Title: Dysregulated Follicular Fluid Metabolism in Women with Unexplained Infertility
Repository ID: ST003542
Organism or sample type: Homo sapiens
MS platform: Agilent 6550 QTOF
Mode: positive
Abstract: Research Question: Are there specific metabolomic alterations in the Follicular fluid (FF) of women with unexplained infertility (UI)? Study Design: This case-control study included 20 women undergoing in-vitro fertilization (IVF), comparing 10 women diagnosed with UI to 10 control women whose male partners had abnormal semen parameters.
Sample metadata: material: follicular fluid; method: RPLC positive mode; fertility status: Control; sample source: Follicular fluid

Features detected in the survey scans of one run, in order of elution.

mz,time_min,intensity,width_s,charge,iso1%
192.0276,22.61,8.9e2,27,-,-
135.9696,22.61,4.0e2,11,-,-
249.9798,22.61,3.1e2,12,-,-
239.1011,22.63,1.1e3,14,-,-
141.0988,22.63,4.3e2,21,-,-
227.0128,22.67,6.3e2,86,-,-
132.8997,22.73,6.0e2,51,-,-
161.0107,22.73,5.1e2,23,-,-
259.0374,22.73,4.7e2,12,-,-
225.0632,22.73,4.4e2,15,-,-
199.0857,22.74,6.9e2,16,-,-
117.0688,22.74,5.8e2,21,-,-
171.9797,22.74,5.4e2,16,-,-
140.0667,22.78,1.0e3,14,-,-
175.1447,22.78,3.7e2,12,-,-
237.1063,22.80,4.3e2,12,-,-
252.7971,22.80,3.8e2,16,-,-
206.0199,22.80,3.6e2,13,-,-
135.0084,22.80,3.2e2,10,-,-
136.0380,22.82,6.6e2,8,-,-
197.0760,22.82,4.5e2,12,-,-
242.8689,22.82,3.9e2,12,-,-
139.0154,22.82,3.8e2,12,-,-
340.3518,22.82,3.0e2,9,-,-
189.0665,22.83,5.9e2,28,-,-
185.9950,22.83,4.0e2,19,-,-
214.0722,22.83,3.7e2,27,-,-
